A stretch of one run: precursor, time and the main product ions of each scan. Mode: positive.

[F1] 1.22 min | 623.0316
97.030 45
112.051 43
220.994 27
307.042 26
311.966 31
333.939 41
336.738 25
368.002 32
391.965 57
413.969 29
428.990 36
446.956 32
454.836 34
455.985 25
476.004 32
479.930 25
510.969 40
529.228 43
531.650 34
540.011 66
558.025 27
623.026 100

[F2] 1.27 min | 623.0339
136.066 55
208.072 28
212.934 27
228.993 34
241.023 40
250.065 30
310.052 52
312.911 39
333.949 25
340.883 33
343.851 34
350.950 29
373.971 23
393.986 26
422.808 25
479.007 35
495.991 25
534.435 33
536.689 25
540.006 58
558.019 46
623.033 100

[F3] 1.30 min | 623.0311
190.982 61
247.929 80
249.026 50
281.058 50
288.002 55
354.946 54
373.963 52
375.426 69
393.978 49
395.973 65
462.768 58
475.325 54
475.993 69
478.002 70
478.960 54
479.434 56
536.938 61
540.013 56
558.100 50
587.830 62
616.761 82
623.023 100

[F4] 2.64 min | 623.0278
112.053 71
113.053 85
203.058 71
289.938 79
290.012 100
299.131 76
312.039 80
348.073 71
359.148 89
391.433 68
402.171 76
436.710 85
453.128 73
455.989 79
464.214 73
497.249 76
517.838 79
534.154 76
541.014 81
578.297 72
606.305 71
623.034 72

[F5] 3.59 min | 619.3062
106.050 44
116.074 46
120.076 41
126.051 39
129.098 47
141.058 44
141.102 100
173.049 43
186.091 44
207.991 42
217.131 61
291.935 47
331.053 43
352.926 47
360.155 65
360.415 48
450.762 46
451.212 47
460.031 40
510.744 42
512.812 39
539.165 39

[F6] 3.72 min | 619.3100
129.104 76
141.062 75
169.098 74
172.156 90
185.140 100
215.103 67
229.126 91
267.099 74
303.042 73
308.217 77
318.172 94
408.012 92
441.288 80
442.863 74
468.029 75
475.975 69
479.077 83
488.775 74
503.229 73
546.891 89
560.045 67
586.255 79

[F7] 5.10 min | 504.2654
114.050 12
156.942 10
158.077 10
222.972 11
232.036 9
261.046 9
268.987 13
277.143 12
287.129 11
301.094 8
303.133 9
307.251 13
364.206 9
383.129 12
399.656 9
399.875 8
413.864 8
428.171 9
442.274 14
449.270 8
486.254 11
504.262 100

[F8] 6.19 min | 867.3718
437.194 3
453.167 100
453.345 2
454.172 27
455.166 14
456.170 7

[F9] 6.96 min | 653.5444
280.238 12
290.090 11
299.740 13
304.012 10
315.751 10
316.935 9
324.260 10
336.226 10
337.094 11
337.194 16
338.267 100
339.193 15
339.272 33
371.173 11
382.277 11
400.933 10
457.196 10
483.219 10
497.161 10
535.317 9
544.142 11
597.333 11

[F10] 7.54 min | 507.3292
126.054 8
142.943 7
146.097 7
151.101 10
189.099 11
191.174 8
203.036 7
211.087 8
216.052 9
251.081 7
266.151 9
295.064 8
297.247 8
326.325 7
336.333 8
349.900 7
350.972 10
367.317 10
369.338 8
402.140 8
489.210 8
507.331 100

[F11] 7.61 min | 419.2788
121.063 14
123.112 11
145.021 12
148.990 15
150.064 13
168.104 17
185.082 13
187.036 12
193.161 11
217.970 15
270.022 13
271.081 11
271.873 13
276.858 12
279.135 15
293.139 17
294.321 13
301.108 12
319.084 12
343.199 14
343.284 12
419.275 100

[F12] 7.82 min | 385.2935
97.062 10
115.074 9
118.070 12
119.033 14
137.136 10
152.124 14
173.031 15
177.091 11
187.161 15
229.198 11
293.274 10
306.248 16
312.187 10
313.984 11
324.327 22
325.227 10
325.333 11
346.207 10
368.288 12
382.472 11
383.440 12
385.293 100

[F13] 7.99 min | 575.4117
66.057 14
178.138 11
180.040 10
236.022 10
275.207 10
276.025 10
277.171 10
279.189 10
298.231 10
303.229 12
321.240 29
323.241 10
338.136 11
349.231 10
349.276 10
381.170 10
382.732 11
392.320 15
443.177 13
476.214 12
484.377 10
575.413 100

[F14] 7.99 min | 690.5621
185.081 9
259.206 8
279.952 9
299.200 8
319.236 10
321.201 17
321.238 29
322.205 9
345.231 9
351.282 8
363.284 8
365.170 8
365.227 9
371.216 8
392.312 100
393.325 13
394.319 17
407.291 11
462.216 8
571.382 9
651.405 9
658.389 9

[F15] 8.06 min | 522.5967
121.100 11
162.950 12
184.073 11
185.086 14
225.070 12
229.159 11
252.270 17
264.268 19
268.205 14
270.313 11
282.108 14
301.159 13
321.246 10
324.102 10
338.223 11
342.238 11
418.201 11
422.177 10
451.214 17
485.195 11
520.388 10
522.598 100

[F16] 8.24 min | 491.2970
107.083 14
131.089 12
164.933 11
177.128 12
184.889 11
193.111 12
196.050 12
223.127 11
223.171 12
224.105 12
251.156 11
276.008 13
306.847 13
323.262 11
325.202 12
334.312 12
341.257 11
385.291 14
415.908 11
471.303 14
489.307 12
491.297 100

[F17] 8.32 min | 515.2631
159.962 13
164.925 14
166.025 12
177.155 19
201.165 17
208.178 16
212.212 16
233.115 14
246.903 13
287.122 13
301.142 12
321.189 15
334.182 14
349.365 12
373.304 13
395.311 23
399.795 14
420.151 12
471.334 12
512.304 19
513.355 13
515.263 100

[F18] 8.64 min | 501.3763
106.067 14
132.916 11
185.080 10
199.022 12
206.046 11
207.135 11
217.116 12
221.973 13
224.155 12
226.055 11
242.098 10
261.100 10
272.250 13
275.731 17
309.215 11
350.313 11
351.247 12
355.039 11
407.350 10
416.224 12
465.075 11
501.375 100

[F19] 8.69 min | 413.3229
107.087 9
113.059 9
124.996 9
141.093 9
144.989 8
161.929 7
164.145 8
164.925 9
184.076 9
187.071 10
201.092 8
207.058 7
235.238 9
242.175 9
255.116 9
264.263 10
267.235 7
272.975 8
313.114 7
377.330 11
411.142 9
413.323 100

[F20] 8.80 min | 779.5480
95.087 15
135.095 15
145.018 14
146.981 20
173.117 15
184.073 97
185.077 24
186.074 18
251.204 15
317.116 14
362.259 17
405.767 14
424.297 18
427.250 30
577.515 16
599.504 19
599.594 14
603.548 14
641.640 16
721.486 15
776.664 16
779.545 100

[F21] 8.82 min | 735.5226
89.068 3
104.107 3
111.121 3
133.092 6
177.110 3
184.074 100
185.077 8
204.089 4
205.112 3
211.241 3
221.145 3
263.151 3
264.270 3
296.230 4
375.289 3
537.495 3
590.585 6
591.526 7
599.505 4
731.605 4
733.663 4
735.523 49

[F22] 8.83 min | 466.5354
85.098 9
105.076 12
133.102 10
137.094 8
165.127 7
198.995 8
242.287 8
243.287 10
244.113 7
265.841 8
275.237 8
285.286 8
293.946 10
305.046 8
305.202 10
306.287 9
326.135 7
362.244 7
411.913 7
415.365 11
457.264 7
466.535 100

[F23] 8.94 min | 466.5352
83.086 7
85.104 6
135.049 6
137.919 5
149.021 5
169.157 7
184.070 10
200.835 7
201.092 5
227.159 6
231.013 6
238.109 5
248.163 5
252.993 5
287.027 6
327.238 5
357.271 7
361.212 5
383.245 5
392.366 5
404.103 5
466.537 100

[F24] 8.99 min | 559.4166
85.100 8
127.055 8
136.090 8
171.028 9
171.078 8
176.143 9
176.990 9
219.104 8
231.167 8
246.151 8
252.946 7
264.132 8
282.282 8
333.270 7
397.362 10
441.283 9
489.021 8
517.329 15
517.398 11
518.330 14
533.879 7
559.415 100

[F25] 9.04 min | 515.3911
109.066 7
117.093 6
121.065 8
150.101 6
164.214 6
173.106 7
184.075 7
187.934 6
205.055 7
233.136 7
295.187 6
306.210 7
330.269 5
343.210 6
391.213 6
393.008 8
407.824 8
428.212 7
470.367 6
512.569 11
513.372 6
515.392 100

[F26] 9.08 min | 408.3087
82.075 44
91.088 59
144.103 60
152.060 52
159.091 67
169.157 42
184.073 76
184.106 51
214.180 43
217.205 54
219.216 55
222.012 42
250.172 73
257.226 43
264.264 100
266.165 44
271.163 45
283.261 87
324.300 42
369.396 43
370.114 51
406.337 45

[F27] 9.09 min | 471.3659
95.081 9
105.068 8
121.010 8
135.121 9
136.088 9
141.091 8
142.937 8
167.069 8
173.096 7
182.086 8
203.220 9
215.144 8
226.040 7
233.227 9
234.151 9
254.235 7
324.325 7
343.262 9
423.405 9
427.337 8
428.212 7
471.366 100

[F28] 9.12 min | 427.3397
95.083 9
116.078 7
135.081 7
142.094 8
150.101 7
151.001 7
163.146 8
165.053 10
217.055 7
217.122 7
219.195 8
227.036 7
266.278 7
283.118 8
294.972 7
324.325 48
325.330 19
328.361 10
365.319 8
409.463 10
425.296 9
427.339 100

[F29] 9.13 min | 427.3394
93.069 9
109.102 17
119.083 10
120.085 9
123.120 9
123.984 9
137.061 9
152.148 9
184.079 9
185.145 12
189.006 14
231.091 9
233.224 9
260.921 10
324.328 50
325.277 9
325.329 37
337.288 9
382.335 9
383.253 10
425.335 10
427.339 100

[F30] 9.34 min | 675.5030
89.062 14
97.052 14
107.967 12
167.112 10
278.073 8
282.275 8
305.205 8
307.223 8
309.278 8
321.239 10
323.176 9
325.270 8
348.301 10
349.201 12
351.236 9
408.321 8
496.367 8
506.431 8
517.440 8
578.362 9
673.505 8
675.504 100

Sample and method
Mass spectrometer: maXis
Sample: run type: medium control
Title: Bicarbonate and Pseudomonas 3D
Repository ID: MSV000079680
